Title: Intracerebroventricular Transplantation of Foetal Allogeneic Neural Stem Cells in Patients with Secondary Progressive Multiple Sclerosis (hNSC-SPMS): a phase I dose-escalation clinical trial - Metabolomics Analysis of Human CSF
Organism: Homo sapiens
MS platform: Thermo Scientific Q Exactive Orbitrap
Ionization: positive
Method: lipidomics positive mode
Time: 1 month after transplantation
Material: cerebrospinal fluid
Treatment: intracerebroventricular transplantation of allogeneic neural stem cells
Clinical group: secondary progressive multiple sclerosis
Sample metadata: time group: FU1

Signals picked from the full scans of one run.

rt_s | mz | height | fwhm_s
34 | 348.2143 | 2.9e4 | 7
36 | 452.9981 | 7.3e4 | 19
36 | 198.9889 | 5.4e4 | 43
36 | 280.9542 | 2.1e4 | 35
37 | 225.1484 | 6.3e4 | 8
37 | 183.0115 | 5.2e4 | 44
37 | 266.1651 | 4.3e4 | 7
37 | 356.0276 | 2.8e4 | 5
37 | 437.2719 | 2.0e4 | 10
37 | 439.1871 | 1.9e4 | 8
38 | 391.0908 | 4.8e4 | 8
38 | 435.0548 | 3.8e4 | 5
40 | 276.1933 | 5.9e4 | 7
40 | 415.1513 | 5.3e4 | 12
40 | 348.9898 | 4.7e4 | 5
40 | 505.1982 | 4.6e4 | 19
40 | 487.2798 | 2.4e4 | 5
41 | 309.2057 | 2.8e5 | 6
41 | 345.0465 | 1.4e5 | 6
41 | 279.0299 | 1.1e5 | 6
41 | 339.0424 | 1.1e5 | 6
41 | 331.1879 | 7.6e4 | 5
41 | 361.0238 | 5.7e4 | 8
41 | 367.0284 | 5.4e4 | 6
41 | 286.0368 | 5.2e4 | 8
41 | 370.9952 | 5.0e4 | 27
41 | 301.0117 | 4.9e4 | 8
41 | 407.1013 | 4.7e4 | 5
41 | 327.0078 | 4.4e4 | 9
41 | 367.0410 | 4.4e4 | 7
41 | 345.0589 | 4.1e4 | 5
41 | 326.0643 | 4.0e4 | 6
41 | 362.9567 | 3.4e4 | 40
41 | 369.2617 | 2.8e4 | 6
41 | 568.9989 | 2.7e4 | 21
41 | 237.1848 | 2.5e4 | 23
41 | 413.1906 | 2.4e4 | 5
41 | 218.1069 | 2.1e4 | 12
41 | 206.9889 | 2.1e4 | 12
42 | 221.1172 | 4.1e4 | 9
